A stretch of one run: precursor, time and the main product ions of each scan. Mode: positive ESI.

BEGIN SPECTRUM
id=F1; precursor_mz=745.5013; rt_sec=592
158.967(0.12)
176.066(0.07)
200.950(1.00)
201.953(0.06)
216.922(0.08)
218.907(0.07)
226.953(0.30)
268.956(0.09)
270.978(0.26)
336.922(0.28)
355.090(0.06)
404.871(0.07)
404.911(0.15)
437.208(0.06)
615.499(0.07)
685.388(0.08)
685.446(0.07)
743.599(0.08)
END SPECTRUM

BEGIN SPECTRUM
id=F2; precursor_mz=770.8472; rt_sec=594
107.963(0.02)
124.995(0.02)
158.963(0.16)
184.075(0.28)
200.951(0.02)
226.949(1.00)
227.915(0.02)
227.956(0.06)
294.937(0.05)
298.018(0.02)
362.923(0.13)
430.900(0.03)
END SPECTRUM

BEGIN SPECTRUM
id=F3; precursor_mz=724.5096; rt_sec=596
158.957(0.03)
200.952(0.02)
216.919(0.04)
226.952(0.07)
588.530(0.50)
589.412(0.02)
589.532(0.24)
590.497(0.02)
590.531(0.04)
685.433(1.00)
686.311(0.03)
686.432(0.34)
687.384(0.05)
687.440(0.07)
703.446(0.02)
END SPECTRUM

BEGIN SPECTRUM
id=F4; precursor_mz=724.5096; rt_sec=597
146.981(0.03)
158.964(0.04)
216.923(0.06)
226.949(0.14)
352.901(0.05)
420.889(0.04)
456.832(0.03)
542.487(0.03)
588.532(0.60)
589.535(0.28)
590.522(0.06)
685.296(0.08)
685.436(1.00)
686.245(0.04)
686.388(0.13)
686.435(0.36)
687.354(0.05)
687.437(0.09)
END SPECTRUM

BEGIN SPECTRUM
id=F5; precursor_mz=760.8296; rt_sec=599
158.962(0.11)
184.068(0.05)
200.954(0.17)
211.063(0.04)
216.884(0.04)
216.923(0.42)
218.914(0.12)
226.950(1.00)
272.025(0.04)
294.933(0.08)
352.889(0.18)
354.955(0.04)
362.931(0.04)
420.894(0.10)
430.909(0.11)
436.327(0.04)
488.868(0.06)
691.455(0.05)
END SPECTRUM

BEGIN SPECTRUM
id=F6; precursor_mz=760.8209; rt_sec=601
158.968(0.14)
200.949(0.10)
216.923(0.32)
218.923(0.15)
226.953(1.00)
244.062(0.04)
269.995(0.05)
270.983(0.05)
284.909(0.05)
294.941(0.07)
352.859(0.05)
352.891(0.08)
353.901(0.06)
354.897(0.04)
362.921(0.11)
404.914(0.04)
420.887(0.07)
422.870(0.04)
END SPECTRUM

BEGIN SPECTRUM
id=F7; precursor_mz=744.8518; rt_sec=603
135.004(0.12)
174.959(0.06)
184.076(0.06)
200.952(1.00)
203.082(0.06)
216.928(0.08)
226.954(0.29)
243.934(0.08)
270.978(0.35)
281.105(0.06)
298.018(0.06)
336.919(0.34)
356.973(0.06)
404.872(0.05)
404.911(0.11)
472.903(0.08)
673.541(0.07)
685.418(0.06)
END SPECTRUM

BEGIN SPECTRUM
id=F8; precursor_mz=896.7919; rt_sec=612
158.965(0.22)
200.946(0.15)
216.923(0.46)
218.922(0.09)
226.951(1.00)
227.954(0.07)
294.926(0.09)
352.898(0.36)
354.882(0.22)
362.926(0.22)
420.889(0.31)
422.881(0.11)
430.898(0.22)
488.868(0.07)
489.906(0.10)
765.503(0.11)
766.497(0.11)
767.487(0.10)
END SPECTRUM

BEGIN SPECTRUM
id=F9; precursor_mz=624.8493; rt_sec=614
158.964(0.19)
200.952(0.12)
216.923(0.34)
218.920(0.06)
226.950(0.40)
227.958(0.04)
243.951(0.05)
264.279(0.04)
331.955(0.07)
352.901(0.04)
353.905(0.06)
393.967(0.06)
413.974(0.07)
414.992(0.04)
477.990(0.06)
539.999(0.14)
622.036(1.00)
623.029(0.31)
END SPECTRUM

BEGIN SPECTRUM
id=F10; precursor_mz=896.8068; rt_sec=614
158.965(0.18)
185.080(0.07)
200.956(0.12)
216.926(0.26)
218.925(0.10)
226.951(1.00)
227.960(0.10)
294.932(0.10)
311.028(0.08)
352.900(0.23)
354.895(0.15)
362.922(0.19)
420.883(0.19)
430.914(0.13)
642.545(0.07)
713.497(0.07)
824.582(0.07)
825.576(0.07)
END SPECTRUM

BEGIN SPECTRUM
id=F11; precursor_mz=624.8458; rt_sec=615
135.001(0.06)
158.964(0.33)
200.954(0.15)
216.924(0.34)
226.951(0.60)
264.271(0.08)
286.039(0.05)
290.935(0.04)
340.358(0.09)
341.355(0.06)
352.890(0.07)
393.970(0.04)
475.995(0.06)
477.996(0.04)
540.011(0.20)
621.926(0.11)
622.027(1.00)
623.022(0.18)
END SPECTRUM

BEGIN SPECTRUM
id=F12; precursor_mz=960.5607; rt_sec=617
158.965(0.20)
184.073(0.09)
200.951(0.12)
216.922(0.18)
226.950(1.00)
227.946(0.14)
294.945(0.12)
352.889(0.10)
362.923(0.25)
420.887(0.12)
430.912(0.09)
641.514(0.19)
642.524(0.08)
764.481(0.08)
765.504(0.21)
766.511(0.16)
824.564(0.14)
825.585(0.12)
END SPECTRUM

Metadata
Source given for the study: animalia
MS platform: maXis
Preparation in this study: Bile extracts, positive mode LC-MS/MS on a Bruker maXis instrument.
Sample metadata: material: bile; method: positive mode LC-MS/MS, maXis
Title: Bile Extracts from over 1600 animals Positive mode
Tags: Bile Acids, Animals, Bile Salts
